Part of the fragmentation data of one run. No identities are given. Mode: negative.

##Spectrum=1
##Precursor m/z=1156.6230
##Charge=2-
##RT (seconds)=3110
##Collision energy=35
Peak m/z,Relative intensity (%)
1134.7532,100
1112.8230,45

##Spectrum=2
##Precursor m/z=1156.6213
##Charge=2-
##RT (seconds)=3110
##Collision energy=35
Peak m/z,Relative intensity (%)
1134.8987,100
1113.0048,40

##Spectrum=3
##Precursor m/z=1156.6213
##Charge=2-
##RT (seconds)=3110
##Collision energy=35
Peak m/z,Relative intensity (%)
1134.5409,100
1112.6515,58

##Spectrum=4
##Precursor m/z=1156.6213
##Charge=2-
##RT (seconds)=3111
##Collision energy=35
Peak m/z,Relative intensity (%)
1135.2551,100
1114.2439,1
1113.3635,40

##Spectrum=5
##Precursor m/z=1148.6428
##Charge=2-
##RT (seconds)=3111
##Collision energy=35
Peak m/z,Relative intensity (%)
1132.8727,75
1131.7991,66
1131.1713,93
1105.1128,52
1048.7461,48
1023.5420,63
896.5642,63
880.8029,24
809.3975,18
740.5405,53
709.4565,19
671.7517,12
669.7661,100
662.4156,34
655.5499,42
567.7356,13
439.3669,15

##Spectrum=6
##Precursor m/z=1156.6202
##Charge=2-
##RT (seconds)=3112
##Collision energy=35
Peak m/z,Relative intensity (%)
1135.1818,100
1134.5696,93
1126.4015,1
1125.7280,1
1113.8000,6
1112.9226,76

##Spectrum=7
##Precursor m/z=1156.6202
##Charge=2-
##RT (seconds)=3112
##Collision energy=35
Peak m/z,Relative intensity (%)
1135.1504,1
1134.5405,100
1125.8696,1
1112.6162,52

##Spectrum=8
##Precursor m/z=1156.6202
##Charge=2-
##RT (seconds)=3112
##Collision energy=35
Peak m/z,Relative intensity (%)
1135.7375,43
1135.1118,100
1126.6216,1
1114.2961,1
1113.3513,55

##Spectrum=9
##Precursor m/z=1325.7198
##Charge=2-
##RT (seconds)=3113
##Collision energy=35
Peak m/z,Relative intensity (%)
1303.6221,100
1281.7034,26
1104.5259,2

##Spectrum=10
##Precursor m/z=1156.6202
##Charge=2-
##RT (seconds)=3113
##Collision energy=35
Peak m/z,Relative intensity (%)
1135.8379,100
1114.6665,2
1113.8517,41

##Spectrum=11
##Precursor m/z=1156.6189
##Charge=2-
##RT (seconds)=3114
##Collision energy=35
Peak m/z,Relative intensity (%)
1135.2854,100
1114.2766,1
1113.2930,36

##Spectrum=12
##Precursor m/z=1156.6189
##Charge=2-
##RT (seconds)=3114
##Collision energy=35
Peak m/z,Relative intensity (%)
1136.0377,100
1114.6816,6
1114.0399,38

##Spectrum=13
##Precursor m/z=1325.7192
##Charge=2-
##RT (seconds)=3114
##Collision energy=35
Peak m/z,Relative intensity (%)
1304.3457,100
1282.3923,34

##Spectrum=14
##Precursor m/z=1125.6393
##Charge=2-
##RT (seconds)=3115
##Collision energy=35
Peak m/z,Relative intensity (%)
1812.8224,11
1811.8694,22
1587.8268,12
1570.9589,15
1570.0032,24
1569.1990,9
1567.7758,9
1469.7893,10
1468.7625,14
1458.8093,9
1104.9403,100
995.6450,10
962.8043,81
953.9286,24
905.5492,14
896.8292,10
840.5297,17
792.3025,8
740.5747,12
685.7122,10
683.5037,12
439.4601,14

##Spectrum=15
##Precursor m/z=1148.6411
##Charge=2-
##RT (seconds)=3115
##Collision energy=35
Peak m/z,Relative intensity (%)
1996.9371,11
1980.9357,11
1968.3741,22
1923.5520,18
1850.3474,41
1846.3373,21
1784.5328,18
1131.3704,49
1130.7520,100
1126.2904,21
1033.8352,36
1032.7244,60
974.9717,12
921.9272,18
904.7472,33
809.8588,16
808.5265,54
689.5779,19
663.7110,11
661.5708,84
408.1691,29
340.0910,12

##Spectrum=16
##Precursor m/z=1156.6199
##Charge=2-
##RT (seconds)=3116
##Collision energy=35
Peak m/z,Relative intensity (%)
1136.2534,100
1135.5699,20
1114.7490,4
1114.0454,48

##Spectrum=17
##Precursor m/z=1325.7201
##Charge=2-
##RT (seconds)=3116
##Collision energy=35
Peak m/z,Relative intensity (%)
1304.2738,100
1282.3416,31

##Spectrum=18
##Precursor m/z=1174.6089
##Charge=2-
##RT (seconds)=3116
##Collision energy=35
Peak m/z,Relative intensity (%)
1985.4508,4
1978.7756,5
1945.6202,4
1868.9812,5
1775.1156,6
1364.7968,5
1156.8081,13
1153.2839,18
1152.6837,31
1131.3232,15
1122.1940,14
1121.5005,100
1111.4915,20
1090.6351,10
1079.5066,5
1036.2085,9
1011.9446,4
999.6448,14
945.4431,4
923.6311,11
610.4573,5
606.7019,10

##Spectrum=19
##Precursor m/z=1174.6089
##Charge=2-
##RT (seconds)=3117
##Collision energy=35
Peak m/z,Relative intensity (%)
1993.2352,6
1981.9047,14
1954.4108,4
1933.8972,5
1157.4470,100
1156.4680,3
1153.5742,4
1152.8108,8
1144.8403,18
1131.7202,7
1124.6384,5
1122.8129,9
1114.5435,10
1113.6572,5
999.5496,13
994.5037,11
955.9263,6
930.5476,4
896.8635,9
895.5267,6
880.9326,9
703.4044,4

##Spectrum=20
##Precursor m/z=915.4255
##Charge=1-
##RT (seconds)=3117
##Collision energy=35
Peak m/z,Relative intensity (%)
897.3874,25
871.5098,5
853.5615,2
786.3932,100
671.3380,16
659.4657,1
487.4281,2
415.2979,6
413.2613,2
356.1347,4
274.1678,1

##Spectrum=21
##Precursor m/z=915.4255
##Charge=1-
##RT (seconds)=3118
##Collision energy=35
Peak m/z,Relative intensity (%)
897.4310,26
871.5089,4
853.5837,3
786.4344,100
671.4036,15
487.3922,2
445.3125,1
415.2985,5
413.4197,1
356.2028,4
312.3374,2
274.1795,2

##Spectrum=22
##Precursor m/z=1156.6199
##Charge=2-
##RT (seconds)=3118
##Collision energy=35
Peak m/z,Relative intensity (%)
1137.2034,1
1136.2323,100
1114.2745,36

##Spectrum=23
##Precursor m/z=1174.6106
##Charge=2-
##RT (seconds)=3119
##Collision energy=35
Peak m/z,Relative intensity (%)
1969.2059,3
1904.4501,100
1570.2882,5
1486.0133,7
1156.7747,43
1154.2158,5
1153.2826,3
1152.4873,23
1131.0994,7
1125.6897,34
1121.1798,6
1097.6193,8
1072.2244,8
1001.5034,13
953.5028,4
918.8427,3
873.7520,4
779.3730,4
768.6686,3
477.5550,3
470.4484,8
392.3077,7

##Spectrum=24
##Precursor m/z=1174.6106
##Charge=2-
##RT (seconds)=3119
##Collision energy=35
Peak m/z,Relative intensity (%)
1973.7814,6
1967.4611,8
1912.2953,5
1845.0022,8
1835.6293,9
1157.6067,100
1156.4932,4
1155.3064,4
1131.6047,24
1126.0319,20
1121.6194,21
1113.7075,21
1102.9717,16
1059.7161,9
1045.5988,12
999.6177,22
972.7638,5
955.5299,4
950.9763,11
870.5847,4
724.1307,3
613.2877,4

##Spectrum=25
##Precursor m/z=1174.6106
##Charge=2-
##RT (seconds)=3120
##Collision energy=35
Peak m/z,Relative intensity (%)
1959.1427,9
1732.2694,30
1595.8817,10
1495.6443,14
1451.8883,8
1156.7573,15
1155.8059,42
1153.6050,12
1152.1200,14
1151.4121,22
1143.3611,14
1142.7335,9
1130.2617,16
1121.9497,19
1121.1606,88
1115.7546,10
1058.7080,100
1043.1915,13
1041.8915,11
837.7084,7
644.0736,9
391.3085,13

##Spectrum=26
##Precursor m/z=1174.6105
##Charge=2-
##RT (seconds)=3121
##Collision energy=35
Peak m/z,Relative intensity (%)
1994.8842,3
1992.3738,100
1972.0480,1
1846.0857,1
1157.7864,2
1157.1829,4
1152.4313,9
1144.5721,2
1143.8289,4
1125.7631,2
1121.1809,2
1060.0544,1
1059.3053,3
1050.6078,2
1030.3661,2
1024.2552,2
949.7925,4
839.8282,2
827.8287,3
774.4137,1
562.5398,3
470.2087,1

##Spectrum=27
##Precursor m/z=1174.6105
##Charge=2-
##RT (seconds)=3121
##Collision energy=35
Peak m/z,Relative intensity (%)
1992.7371,2
1982.5481,10
1977.5052,2
1862.7952,3
1157.5513,100
1156.8289,4
1139.2401,6
1131.8521,4
1121.6270,11
1113.1267,14
1101.3134,8
1059.7168,11
1015.4854,5
999.4570,18
959.4993,2
955.5839,7
849.4321,6
780.5203,4
723.4217,14
605.4397,2
508.3137,1
471.4132,4

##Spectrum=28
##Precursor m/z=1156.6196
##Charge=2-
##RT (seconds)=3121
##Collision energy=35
Peak m/z,Relative intensity (%)
1137.1241,1
1136.2449,100
1135.5813,6
1127.2908,1
1114.2629,42

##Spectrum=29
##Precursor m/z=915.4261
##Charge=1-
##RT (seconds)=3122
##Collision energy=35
Peak m/z,Relative intensity (%)
897.5076,27
871.5838,5
853.4835,3
809.4575,1
786.4250,100
671.4748,17
487.3360,2
415.3085,6
413.4080,2
356.2563,3
312.2894,2
274.2333,1

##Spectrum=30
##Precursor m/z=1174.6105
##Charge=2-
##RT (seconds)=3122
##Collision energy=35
Peak m/z,Relative intensity (%)
1999.0643,85
1155.6478,54
1154.9878,13
1152.3502,42
1142.5999,42
1129.8059,100
1120.9678,16
1059.3959,12
1058.6682,79
1057.6237,12
1056.6670,17
1041.5315,24
1011.6401,29
943.5701,12
875.2770,45
861.1128,15
838.7151,25
813.4142,14
795.6177,13
723.6975,37
722.7195,22
567.1404,16

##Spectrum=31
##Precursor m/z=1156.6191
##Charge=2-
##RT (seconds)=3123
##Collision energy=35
Peak m/z,Relative intensity (%)
1136.2134,100
1127.3459,1
1114.7367,10
1114.1031,31

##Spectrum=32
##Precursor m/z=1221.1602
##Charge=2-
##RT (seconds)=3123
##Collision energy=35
Peak m/z,Relative intensity (%)
1199.2355,100
1190.3267,1
1177.3282,35

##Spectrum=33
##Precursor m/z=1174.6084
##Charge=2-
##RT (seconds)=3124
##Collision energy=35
Peak m/z,Relative intensity (%)
1950.0072,4
1908.6921,10
1198.8687,8
1197.6221,5
1155.6495,19
1152.9021,15
1151.8894,100
1121.2549,36
1059.6082,9
1058.6265,56
1057.5972,10
1039.8203,8
984.6820,5
945.4620,8
926.6932,6
802.4539,14
750.6851,18
719.2381,6
707.7542,6
566.0725,23
478.3602,6
396.2555,10

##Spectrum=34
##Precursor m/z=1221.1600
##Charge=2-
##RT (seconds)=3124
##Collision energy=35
Peak m/z,Relative intensity (%)
1199.1409,100
1177.1741,38
1168.2764,1
1094.0580,1

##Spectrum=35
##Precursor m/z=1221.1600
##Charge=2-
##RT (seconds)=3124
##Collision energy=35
Peak m/z,Relative intensity (%)
1199.4514,100
1177.7942,20
1177.1469,12

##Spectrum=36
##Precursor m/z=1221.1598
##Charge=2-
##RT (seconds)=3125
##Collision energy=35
Peak m/z,Relative intensity (%)
1199.2458,100
1177.3134,34
1094.0957,1

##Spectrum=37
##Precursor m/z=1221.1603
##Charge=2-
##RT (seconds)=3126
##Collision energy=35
Peak m/z,Relative intensity (%)
1199.4707,100
1177.8110,22
1177.1628,10
1094.2546,1

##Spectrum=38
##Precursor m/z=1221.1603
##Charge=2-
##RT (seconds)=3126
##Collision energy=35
Peak m/z,Relative intensity (%)
1997.2151,1
1199.1980,100
1190.2413,2
1177.2505,33
1094.1427,1

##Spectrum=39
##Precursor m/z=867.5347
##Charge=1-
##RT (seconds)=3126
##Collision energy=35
Peak m/z,Relative intensity (%)
823.5367,3
736.5093,100
734.4958,2
718.5338,60
709.4677,1
692.6180,17
669.6035,15
606.5526,4
570.3500,5
538.3762,4
537.5767,3
510.3849,2
509.3846,12
492.4465,7
491.5674,2
471.4397,12
466.4904,2
393.4302,3
374.4015,2
340.2904,2
296.2383,4
252.1460,3

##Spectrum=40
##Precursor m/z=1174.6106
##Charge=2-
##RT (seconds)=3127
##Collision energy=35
Peak m/z,Relative intensity (%)
1971.9324,1
1944.0852,1
1571.0762,1
1157.5670,41
1154.1508,100
1145.1503,3
1132.0947,62
1123.6274,4
1113.8257,6
1105.4905,3
1012.6871,2
999.3594,11
955.5325,1
471.5053,2

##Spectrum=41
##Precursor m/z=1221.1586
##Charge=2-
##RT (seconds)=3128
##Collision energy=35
Peak m/z,Relative intensity (%)
1199.1886,100
1177.2845,34

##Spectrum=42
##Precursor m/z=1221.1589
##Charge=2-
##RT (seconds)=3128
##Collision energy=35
Peak m/z,Relative intensity (%)
1199.4390,100
1177.8445,16
1177.1699,13
1094.2283,1

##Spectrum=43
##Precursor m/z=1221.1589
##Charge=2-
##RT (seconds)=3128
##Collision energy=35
Peak m/z,Relative intensity (%)
1204.9028,1
1199.1107,100
1189.9447,1
1182.2539,1
1177.1411,35
1162.0300,2
1072.1947,1

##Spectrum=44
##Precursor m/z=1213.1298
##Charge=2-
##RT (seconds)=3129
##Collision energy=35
Peak m/z,Relative intensity (%)
1559.7260,27
1558.7249,43
1541.7510,9
1431.7666,8
1430.8107,17
1429.8978,9
1413.7164,9
1196.0645,13
1195.4631,11
1192.4141,24
1148.9154,70
1140.2419,24
1139.5770,10
1017.7554,7
1015.8055,8
1006.7539,100
997.8881,14
995.4877,15
942.3834,16
850.5680,11
849.5148,41
752.4958,9

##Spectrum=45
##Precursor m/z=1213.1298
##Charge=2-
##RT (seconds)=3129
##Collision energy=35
Peak m/z,Relative intensity (%)
1576.8116,18
1558.7388,67
1541.7622,8
1430.7825,28
1429.8136,13
1413.6930,16
1333.6606,10
1195.4828,24
1192.1521,24
1148.7267,74
1146.6169,9
1139.8618,22
1127.9080,10
1092.5616,9
1091.1261,8
1017.7190,8
1006.6123,100
997.7886,25
995.5118,16
942.1167,24
849.4865,45
752.5430,11

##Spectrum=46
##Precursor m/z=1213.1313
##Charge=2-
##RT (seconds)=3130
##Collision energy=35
Peak m/z,Relative intensity (%)
1576.7262,8
1559.6779,30
1558.6841,45
1431.8112,10
1430.7854,26
1413.6595,8
1196.1665,14
1195.5101,16
1192.5931,17
1191.8650,10
1148.8950,89
1139.9958,27
1127.8895,16
1091.1365,8
1017.6514,11
1006.7684,100
997.9166,19
995.4878,14
942.2634,29
850.5046,8
849.4633,38
752.4760,10

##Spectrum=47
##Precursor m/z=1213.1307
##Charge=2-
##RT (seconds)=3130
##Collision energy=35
Peak m/z,Relative intensity (%)
1560.6974,12
1559.7218,31
1558.7887,45
1431.8666,14
1430.7140,18
1413.6808,10
1333.6793,9
1196.7476,9
1195.7959,24
1192.4395,13
1149.7312,15
1148.9810,73
1140.3684,19
1128.2103,9
1007.6523,18
1006.8416,100
997.8855,19
995.5492,11
942.3263,16
850.5107,14
849.5182,43
752.5334,9

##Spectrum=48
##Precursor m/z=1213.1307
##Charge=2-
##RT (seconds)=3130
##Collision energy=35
Peak m/z,Relative intensity (%)
1576.6085,12
1559.7769,8
1558.7494,82
1430.6666,30
1429.7238,19
1413.7079,13
1333.8413,9
1195.6259,32
1192.3080,24
1182.2756,7
1149.2637,10
1148.5917,68
1139.8809,35
1091.0765,9
1007.1594,11
1006.5093,100
997.7140,20
995.5769,18
977.5807,9
942.0497,24
849.4980,61
752.5498,12

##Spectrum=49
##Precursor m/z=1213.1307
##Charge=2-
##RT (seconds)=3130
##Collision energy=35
Peak m/z,Relative intensity (%)
1577.8052,12
1560.7845,28
1559.7233,43
1558.8309,29
1432.7104,12
1431.7468,25
1430.7638,24
1196.2557,43
1193.2421,16
1192.6372,15
1149.8632,49
1149.1257,81
1140.4678,36
1128.7544,15
1007.6858,61
1006.9558,100
998.7334,17
997.9235,17
995.6089,14
942.6548,26
850.4979,26
849.4868,47

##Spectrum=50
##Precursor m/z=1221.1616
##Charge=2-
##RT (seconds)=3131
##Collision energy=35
Peak m/z,Relative intensity (%)
1200.7361,1
1199.7914,100
1177.8694,29
1094.8379,1

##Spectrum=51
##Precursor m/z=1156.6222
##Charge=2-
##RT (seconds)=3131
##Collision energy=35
Peak m/z,Relative intensity (%)
1134.7266,100
1112.8104,42

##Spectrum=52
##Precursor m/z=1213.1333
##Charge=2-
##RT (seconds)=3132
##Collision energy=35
Peak m/z,Relative intensity (%)
1559.7056,28
1558.7494,43
1431.7513,7
1430.7150,21
1413.6241,12
1333.6547,9
1196.1931,19
1195.4912,16
1192.4117,17
1148.9171,71
1140.2913,20
1139.5645,8
1128.2175,8
1091.3152,12
1015.5929,8
1006.8281,100
997.8177,20
995.5446,15
942.2950,25
850.5856,9
849.5076,37
752.5951,10

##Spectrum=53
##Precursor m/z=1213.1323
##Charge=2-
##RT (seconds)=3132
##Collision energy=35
Peak m/z,Relative intensity (%)
1971.4070,11
1560.8330,13
1559.7668,36
1558.7911,49
1431.7845,10
1430.7867,21
1196.3705,23
1195.5962,20
1192.4087,23
1149.7336,19
1148.9507,87
1140.6052,16
1139.9403,18
1091.2825,12
1017.8727,10
1007.5372,22
1006.8284,100
998.1863,15
995.6248,12
942.3492,20
850.4736,18
849.5151,41

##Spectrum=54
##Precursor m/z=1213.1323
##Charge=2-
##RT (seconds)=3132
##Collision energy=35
Peak m/z,Relative intensity (%)
1576.7218,17
1558.8262,76
1430.7704,29
1429.9377,18
1413.6620,20
1333.6064,13
1195.5408,32
1192.2634,23
1148.6531,76
1139.9121,35
1128.0413,9
1091.0594,12
1017.6062,8
1015.5974,9
1007.1716,9
1006.5573,100
997.8326,31
995.5295,18
977.4465,10
942.1091,28
849.4797,60
752.6047,13

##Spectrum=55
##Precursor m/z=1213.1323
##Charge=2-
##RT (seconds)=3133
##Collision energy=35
Peak m/z,Relative intensity (%)
1560.6542,22
1559.7457,54
1558.7517,25
1431.8347,22
1430.7457,18
1196.8148,31
1195.9515,28
1192.8250,38
1150.2372,14
1149.3470,100
1140.3311,31
1092.5651,12
1091.8739,11
1007.7029,56
1007.0098,89
999.0978,13
998.2169,29
996.5531,12
995.6040,12
942.4646,14
850.5031,24
849.5077,42

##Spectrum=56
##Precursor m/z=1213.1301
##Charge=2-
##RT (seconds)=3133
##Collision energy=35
Peak m/z,Relative intensity (%)
1576.6615,15
1560.7208,18
1559.7301,47
1558.7560,58
1431.7096,22
1430.7003,35
1195.9275,53
1192.4565,30
1149.7205,22
1148.9460,100
1140.3767,27
1139.6174,14
1127.9626,13
1007.3110,90
1006.5984,95
998.7549,18
997.8398,27
995.5323,22
942.7316,27
942.0253,13
850.4928,16
849.5098,60

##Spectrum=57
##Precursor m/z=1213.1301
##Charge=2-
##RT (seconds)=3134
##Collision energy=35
Peak m/z,Relative intensity (%)
1577.7911,10
1560.7891,16
1559.7804,45
1558.6699,16
1431.7662,20
1430.7958,16
1414.6278,8
1196.8025,14
1196.0256,19
1193.3856,10
1192.6111,20
1150.1921,11
1149.2371,80
1140.8008,22
1140.0234,8
1007.2988,100
998.7308,9
997.8706,11
995.5616,11
942.4304,16
850.5568,21
849.5265,28

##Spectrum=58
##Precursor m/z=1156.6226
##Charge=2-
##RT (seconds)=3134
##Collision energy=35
Peak m/z,Relative intensity (%)
1134.7151,100
1125.8593,1
1113.2458,17
1112.6062,32

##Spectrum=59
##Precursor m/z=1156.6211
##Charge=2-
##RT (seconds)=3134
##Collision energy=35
Peak m/z,Relative intensity (%)
1134.8949,100
1113.7784,3
1112.9465,38

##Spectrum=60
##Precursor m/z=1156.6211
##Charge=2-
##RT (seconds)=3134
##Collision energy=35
Peak m/z,Relative intensity (%)
1134.5603,100
1112.6005,52

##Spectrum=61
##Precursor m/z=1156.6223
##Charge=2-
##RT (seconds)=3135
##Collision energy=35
Peak m/z,Relative intensity (%)
1134.7291,100
1112.8218,45

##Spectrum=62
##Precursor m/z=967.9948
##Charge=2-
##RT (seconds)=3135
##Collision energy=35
Peak m/z,Relative intensity (%)
1677.9645,2
1676.6949,2
1579.9664,2
1544.9264,2
1543.8727,3
950.7674,8
947.5135,4
911.2740,6
903.0899,5
902.3032,100
894.1584,2
893.3118,15
885.4205,2
881.3504,3
845.2322,7
839.1792,5
838.2731,91
829.7903,18
828.9218,4
820.7324,2
789.6389,8
374.3400,6

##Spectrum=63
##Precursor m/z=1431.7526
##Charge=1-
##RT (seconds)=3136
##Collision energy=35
Peak m/z,Relative intensity (%)
1413.7435,2
1387.6715,100
1369.6221,5
1302.4971,2
1258.6399,11
1219.7976,1
772.6062,2

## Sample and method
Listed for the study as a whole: food metagenome, blank sample
Acquired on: LTQ-FT (Thermo Fisher Scientific)
This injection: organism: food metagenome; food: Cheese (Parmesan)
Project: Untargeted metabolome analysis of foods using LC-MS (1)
